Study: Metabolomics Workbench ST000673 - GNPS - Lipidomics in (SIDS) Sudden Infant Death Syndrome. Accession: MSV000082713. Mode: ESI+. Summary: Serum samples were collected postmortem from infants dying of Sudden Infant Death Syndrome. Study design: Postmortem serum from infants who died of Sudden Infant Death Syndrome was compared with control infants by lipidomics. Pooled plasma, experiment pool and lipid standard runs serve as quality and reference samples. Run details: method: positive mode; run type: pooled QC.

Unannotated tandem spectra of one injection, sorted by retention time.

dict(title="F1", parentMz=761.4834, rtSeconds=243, ms2=[(179.1060, 4), (219.1742, 88), (688.3978, 3), (744.4536, 11), (761.4816, 100)])

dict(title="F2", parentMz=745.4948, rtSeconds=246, ms2=[(163.1116, 4), (219.1744, 88), (672.4013, 3), (728.4633, 13), (745.4890, 100)])

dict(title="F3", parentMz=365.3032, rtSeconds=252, ms2=[(59.0656, 1), (88.1125, 1), (136.0587, 1), (137.0252, 1), (156.9658, 1), (181.0948, 1), (234.0892, 1), (236.1491, 1), (244.9105, 1), (264.1358, 1), (264.1702, 1), (264.2081, 1), (281.2009, 1), (282.1780, 1), (307.1936, 1), (320.9550, 1), (323.1612, 1), (323.2083, 1), (330.2469, 1), (365.3028, 100)])

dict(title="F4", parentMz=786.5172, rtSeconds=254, ms2=[(59.0628, 6), (88.1119, 1), (184.0738, 19), (672.5531, 1), (768.5320, 2), (768.5707, 4), (786.5165, 100)])

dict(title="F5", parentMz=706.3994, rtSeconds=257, ms2=[(88.0767, 1), (88.1136, 19), (184.0739, 2), (316.1955, 1), (413.2540, 2), (414.2900, 3), (415.3027, 5), (634.3552, 1), (644.2296, 1), (646.1189, 1), (646.1819, 1), (671.4655, 1), (671.5263, 1), (671.5569, 1), (689.4324, 2), (689.4913, 1), (706.3976, 100)])

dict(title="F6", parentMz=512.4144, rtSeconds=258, ms2=[(88.1118, 1), (89.0584, 4), (133.0848, 11), (177.1103, 5), (221.1409, 1), (283.1775, 2), (327.2004, 40), (351.2516, 1), (407.3493, 1), (477.4319, 1), (477.4577, 1), (495.2641, 3), (495.3789, 10), (495.4796, 2), (512.4155, 100)])

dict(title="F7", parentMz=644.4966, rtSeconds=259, ms2=[(89.0613, 2), (133.0851, 4), (177.1101, 3), (221.1375, 1), (309.1868, 1), (353.2321, 1), (415.2544, 2), (459.2650, 5), (459.2816, 12), (467.3741, 2), (584.4467, 3), (606.4690, 1), (609.4503, 2), (609.4716, 1), (609.4882, 1), (627.3422, 1), (627.4606, 1), (627.4734, 3), (644.4910, 100)])

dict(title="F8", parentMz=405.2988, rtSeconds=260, ms2=[(57.0726, 3), (71.0872, 14), (84.0809, 2), (85.1012, 6), (100.1119, 1), (113.1343, 5), (121.0308, 1), (127.1449, 4), (127.1530, 1), (149.0239, 42), (167.0345, 2), (241.0201, 2), (261.1479, 8), (275.1551, 4), (279.1588, 1), (282.0408, 2), (306.1484, 2), (322.1639, 5), (322.2310, 2), (388.2386, 3), (405.3034, 100)])

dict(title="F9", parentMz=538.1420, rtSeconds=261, ms2=[(88.1161, 4), (104.1065, 5), (207.0309, 46), (209.0094, 2), (223.0643, 100), (265.0274, 5), (281.0507, 94), (297.0782, 17), (299.0617, 17), (366.3754, 3), (397.3657, 14), (397.3790, 5), (479.3845, 2), (497.2710, 2), (497.2852, 3), (503.0959, 10), (503.3767, 5), (520.3829, 7), (521.1183, 46), (538.1415, 44)])

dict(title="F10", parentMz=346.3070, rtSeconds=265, ms2=[(80.9698, 2), (88.1135, 4), (98.9866, 25), (174.9907, 11), (176.9891, 7), (250.9968, 5), (252.9948, 26), (311.2255, 3), (311.3263, 2), (329.0044, 51), (329.0777, 3), (329.0938, 2), (329.1379, 4), (329.1693, 2), (329.2154, 2), (329.2436, 8), (346.3079, 100)])

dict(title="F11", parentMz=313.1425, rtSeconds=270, ms2=[(91.0564, 92), (149.0233, 100), (173.1294, 3), (181.0828, 3), (205.0866, 32), (229.1513, 4), (239.0779, 5), (257.2428, 4), (296.1811, 4), (296.2090, 3), (313.1464, 56)])

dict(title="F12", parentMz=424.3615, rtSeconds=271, ms2=[(89.0611, 13), (133.0842, 23), (151.1023, 3), (177.1087, 8), (239.1493, 100), (323.2124, 5), (407.2888, 2), (407.3361, 52), (407.3885, 4), (424.3560, 60)])

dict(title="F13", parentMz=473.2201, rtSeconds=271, ms2=[(147.0208, 14), (147.1175, 4), (159.0210, 2), (165.0311, 6), (210.9923, 4), (229.0034, 6), (305.0342, 7), (361.0967, 14), (417.1586, 100), (473.2203, 44)])

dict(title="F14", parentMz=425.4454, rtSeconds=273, ms2=[(88.0770, 10), (88.1138, 100), (89.0613, 2), (133.0824, 3), (239.1502, 8), (240.1544, 6), (408.3352, 9), (425.4471, 36)])

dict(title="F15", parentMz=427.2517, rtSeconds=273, ms2=[(88.1146, 5), (123.1162, 1), (164.9873, 11), (179.0016, 15), (180.9832, 3), (184.0711, 1), (194.9988, 2), (247.0622, 10), (261.0706, 2), (261.0842, 1), (308.1605, 1), (317.1811, 4), (397.7485, 1), (410.4019, 7), (427.2501, 100)])

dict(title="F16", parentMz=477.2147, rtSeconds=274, ms2=[(57.0733, 2), (147.1175, 2), (159.0802, 4), (193.0414, 3), (205.0396, 2), (213.1638, 5), (215.1428, 13), (223.0510, 20), (243.1732, 5), (271.2050, 23), (279.1141, 35), (281.1301, 2), (297.1245, 2), (305.0334, 18), (335.1772, 62), (361.0965, 45), (417.1582, 100), (477.2157, 7)])

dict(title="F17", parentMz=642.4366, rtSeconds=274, ms2=[(119.0863, 21), (239.2371, 3), (357.2630, 3), (385.2958, 8), (487.3396, 4), (491.3345, 4), (505.3481, 13), (625.4077, 100), (642.4343, 53)])

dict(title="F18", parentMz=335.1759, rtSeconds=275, ms2=[(57.0731, 8), (121.1010, 2), (141.0733, 2), (149.0218, 3), (157.0948, 1), (159.0770, 1), (183.0235, 5), (189.9192, 2), (192.1196, 5), (193.0401, 9), (205.0390, 1), (208.1408, 1), (210.1575, 6), (213.1678, 4), (215.1413, 10), (223.0495, 1), (227.0800, 4), (243.1708, 15), (252.1305, 3), (256.9645, 12), (269.1820, 3), (271.2072, 30), (279.1095, 15), (279.1202, 3), (281.1251, 9), (283.1485, 3), (300.2210, 6), (335.1793, 100)])

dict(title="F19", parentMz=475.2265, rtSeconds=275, ms2=[(147.0193, 6), (147.1167, 5), (148.0228, 4), (148.1170, 3), (149.0278, 3), (165.0305, 4), (166.0354, 2), (211.9931, 2), (305.0306, 2), (307.0386, 4), (335.1746, 2), (362.1039, 5), (362.2003, 3), (363.1016, 11), (363.1961, 4), (417.1581, 13), (418.1618, 22), (419.1638, 100), (475.2257, 58)])

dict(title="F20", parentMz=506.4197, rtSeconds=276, ms2=[(88.0774, 3), (88.1140, 64), (143.0831, 3), (147.0207, 6), (207.1392, 2), (279.1173, 6), (321.0308, 10), (377.0850, 29), (433.1550, 22), (489.2142, 33), (489.3080, 2), (506.4144, 100)])

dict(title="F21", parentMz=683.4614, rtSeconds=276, ms2=[(59.0641, 8), (279.1116, 2), (280.1192, 4), (281.1134, 1), (281.1286, 1), (335.1822, 2), (336.1780, 3), (454.1100, 2), (509.1862, 3), (510.1854, 8), (510.2258, 3), (511.1867, 13), (566.2564, 4), (567.2534, 11), (621.4152, 3), (622.3095, 16), (623.3116, 71), (624.3253, 5), (643.2872, 5), (653.9048, 1), (683.4580, 100)])

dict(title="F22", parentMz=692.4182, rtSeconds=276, ms2=[(88.1131, 6), (595.2429, 8), (605.3041, 12), (632.1591, 8), (675.4678, 4), (692.4172, 100)])

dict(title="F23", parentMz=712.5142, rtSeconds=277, ms2=[(88.0761, 2), (88.1137, 23), (89.1170, 7), (90.1177, 1), (184.0742, 6), (621.3016, 18), (621.3362, 3), (625.4241, 6), (644.3065, 4), (694.3704, 15), (708.3931, 6), (712.5104, 100)])

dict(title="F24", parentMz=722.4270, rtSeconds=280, ms2=[(101.1070, 3), (102.1284, 23), (509.1839, 6), (565.2449, 5), (621.3087, 87), (722.4214, 100)])

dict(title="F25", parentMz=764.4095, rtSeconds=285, ms2=[(102.0913, 2), (143.1179, 3), (143.1542, 59), (144.1120, 3), (144.1571, 17), (282.2779, 3), (335.1771, 3), (509.1867, 10), (565.2473, 14), (579.5320, 5), (621.3098, 100), (644.2964, 2), (663.3174, 16), (704.3020, 10), (723.2587, 3), (746.5114, 3)])

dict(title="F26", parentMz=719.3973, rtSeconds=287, ms2=[(99.0921, 17), (184.0727, 100), (185.0824, 3), (219.1711, 3), (329.1561, 4), (363.3441, 5), (451.1671, 5), (463.3244, 3), (599.4150, 6), (659.2336, 4), (659.2906, 7), (660.4236, 2), (661.5304, 8), (683.5093, 3), (701.5269, 3), (701.5643, 12), (702.4481, 10), (719.3994, 75)])

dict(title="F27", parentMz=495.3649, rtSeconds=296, ms2=[(125.0576, 7), (135.0864, 2), (153.0539, 7), (328.2637, 3), (413.2648, 58), (419.3533, 100), (495.3687, 63)])

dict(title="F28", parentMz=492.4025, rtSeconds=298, ms2=[(59.0659, 5), (60.0835, 3), (74.0976, 7), (88.1152, 6), (100.1140, 3), (101.1076, 5), (101.1178, 3), (102.1286, 100), (149.0230, 8), (251.0392, 15), (307.1070, 16), (363.1729, 40), (397.0772, 3), (419.2336, 33), (460.3671, 5), (475.3026, 59), (492.3971, 85)])

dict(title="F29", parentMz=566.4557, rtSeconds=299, ms2=[(104.1094, 3), (184.0727, 2), (381.1257, 2), (399.2817, 3), (437.1859, 9), (493.2492, 14), (548.4438, 1), (549.3107, 56), (566.4526, 100)])

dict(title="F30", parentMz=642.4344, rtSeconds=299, ms2=[(105.0717, 12), (119.0869, 8), (129.0492, 2), (385.2953, 9), (467.3580, 3), (505.3486, 11), (513.2020, 5), (519.3144, 2), (589.4635, 2), (589.4952, 3), (601.4489, 25), (601.4792, 4), (625.3082, 15), (625.3336, 8), (625.4106, 100), (625.4470, 14), (642.4377, 62)])

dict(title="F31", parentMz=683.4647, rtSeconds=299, ms2=[(59.0621, 6), (59.0694, 1), (86.0945, 2), (545.2737, 11), (603.2233, 2), (603.7538, 2), (622.3412, 2), (623.2975, 10), (623.3292, 10), (623.4319, 7), (624.4309, 8), (642.2905, 10), (643.2957, 5), (663.2498, 3), (683.4600, 100)])

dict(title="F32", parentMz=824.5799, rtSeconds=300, ms2=[(184.0733, 19), (806.5660, 100), (824.5724, 89)])

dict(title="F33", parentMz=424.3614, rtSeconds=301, ms2=[(89.0601, 14), (123.1164, 3), (133.0849, 21), (151.0969, 2), (177.1112, 6), (195.1203, 3), (239.1480, 88), (280.1192, 2), (323.1784, 2), (325.2839, 4), (337.2164, 3), (351.3404, 2), (388.3330, 2), (389.3183, 2), (389.3753, 2), (406.2865, 2), (406.3756, 3), (407.3372, 34), (407.3585, 4), (407.3853, 10), (424.3630, 100)])

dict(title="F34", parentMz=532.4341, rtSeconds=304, ms2=[(83.0929, 2), (88.1125, 1), (100.1132, 24), (143.0140, 1), (191.1057, 3), (211.1368, 2), (277.2165, 4), (367.3416, 2), (514.4277, 8), (515.3148, 5), (515.3517, 1), (515.4135, 5), (532.4363, 100)])

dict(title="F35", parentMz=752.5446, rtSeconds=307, ms2=[(100.1133, 14), (119.0856, 7), (132.1393, 88), (184.0726, 100), (239.2327, 5), (385.2855, 8), (519.3694, 12), (635.4905, 6), (653.4495, 13), (653.4836, 11), (735.5466, 5)])

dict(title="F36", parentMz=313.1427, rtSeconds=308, ms2=[(65.0409, 2), (91.0557, 68), (91.0943, 8), (121.0247, 4), (142.0904, 3), (149.0222, 100), (205.0852, 38), (221.1669, 3), (239.0638, 9), (295.1724, 8), (296.1880, 3), (313.1454, 65)])

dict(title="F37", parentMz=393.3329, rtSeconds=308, ms2=[(57.0714, 1), (71.0856, 2), (72.0939, 1), (84.0803, 1), (114.1391, 1), (122.0252, 1), (149.0220, 27), (150.0268, 24), (151.0280, 17), (151.1519, 1), (167.0398, 2), (168.0336, 4), (169.0400, 2), (263.1493, 2), (280.1668, 2), (281.1621, 5), (310.1769, 1), (393.3352, 100)])

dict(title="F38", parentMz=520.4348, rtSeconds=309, ms2=[(88.0768, 4), (88.1133, 73), (89.0609, 4), (102.1277, 4), (133.0874, 2), (177.1142, 2), (184.0724, 9), (239.2345, 2), (351.2849, 10), (351.2979, 7), (369.2993, 11), (414.2611, 2), (428.3606, 1), (433.3234, 1), (485.3097, 2), (503.3091, 13), (503.3696, 12), (520.4293, 100)])

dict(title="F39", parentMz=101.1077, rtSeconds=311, ms2=[(55.0589, 6), (55.0684, 2), (56.0601, 6), (59.0635, 48), (60.0458, 7), (83.0899, 4), (84.0898, 11), (101.1094, 100)])

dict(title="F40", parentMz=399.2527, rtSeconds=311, ms2=[(55.0572, 2), (57.0714, 3), (59.0599, 1), (101.0973, 6), (124.9991, 1), (137.1303, 1), (143.0121, 6), (162.9489, 1), (170.1147, 3), (173.0849, 1), (173.0998, 1), (175.1186, 1), (199.0729, 9), (243.0992, 1), (256.9674, 7), (299.1565, 14), (299.1685, 22), (338.9685, 18), (340.3594, 7), (357.7609, 5), (358.2507, 16), (381.3103, 13), (382.3441, 1), (382.3731, 7), (399.2508, 100)])

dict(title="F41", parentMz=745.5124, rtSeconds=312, ms2=[(184.0726, 3), (219.1753, 4), (220.1787, 4), (638.4500, 2), (686.4666, 3), (689.3958, 2), (697.5248, 2), (713.4877, 100), (745.5164, 32)])

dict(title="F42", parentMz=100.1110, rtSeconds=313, ms2=[(55.0586, 100), (83.0882, 78), (100.1147, 94)])

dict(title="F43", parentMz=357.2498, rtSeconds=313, ms2=[(59.0627, 3), (59.0694, 1), (67.0587, 2), (81.0674, 2), (84.0832, 1), (86.0991, 4), (88.1121, 5), (118.9175, 3), (124.9963, 2), (162.9490, 24), (166.0629, 3), (222.0250, 3), (225.1310, 1), (236.2304, 9), (252.1533, 6), (264.2691, 7), (340.3613, 5), (348.2440, 34), (357.2477, 100)])

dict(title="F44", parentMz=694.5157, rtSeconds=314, ms2=[(74.0992, 1), (236.2316, 1), (252.2267, 1), (280.2636, 2), (407.2560, 1), (448.7872, 2), (474.4658, 8), (492.4792, 7), (493.4729, 1), (579.5356, 19), (621.3572, 1), (628.4102, 1), (654.4174, 4), (664.9755, 7), (665.0060, 1), (665.4855, 3), (692.2812, 1), (694.5141, 100)])

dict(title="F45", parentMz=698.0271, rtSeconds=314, ms2=[(146.9830, 2), (514.4584, 44), (515.4623, 53), (638.4509, 64), (639.4535, 100), (698.0253, 11)])

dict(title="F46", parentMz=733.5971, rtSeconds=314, ms2=[(184.0729, 21), (675.5416, 100)])

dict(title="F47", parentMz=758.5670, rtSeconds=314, ms2=[(165.0917, 1), (184.0739, 16), (514.4505, 1), (515.4637, 4), (575.4799, 1), (638.4563, 3), (639.4542, 8), (675.5408, 1), (697.5196, 4), (698.5265, 35), (758.5629, 100)])

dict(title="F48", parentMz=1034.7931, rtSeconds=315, ms2=[(638.4481, 22), (643.2731, 4), (644.3130, 4), (697.5209, 100), (698.5195, 20), (1034.7922, 77)])

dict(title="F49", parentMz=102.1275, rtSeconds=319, ms2=[(58.0687, 10), (60.0477, 54), (60.0843, 19), (61.0694, 1), (72.0831, 2), (74.0985, 7), (84.0874, 1), (102.1294, 100)])

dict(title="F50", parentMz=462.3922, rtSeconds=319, ms2=[(121.1003, 1), (125.1044, 4), (151.0745, 5), (165.0903, 7), (166.0881, 5), (167.0658, 10), (177.0874, 1), (177.0978, 11), (178.0947, 3), (207.1070, 3), (295.3045, 32), (341.0206, 20), (427.3578, 41), (429.0793, 9), (430.3822, 5), (433.3502, 2), (444.3875, 33), (445.1274, 11), (445.3542, 9), (445.3752, 33), (445.3999, 2), (462.3955, 100)])

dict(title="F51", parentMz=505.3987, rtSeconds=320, ms2=[(59.0632, 34), (370.2694, 5), (445.3537, 6), (445.3739, 9), (505.4010, 100)])
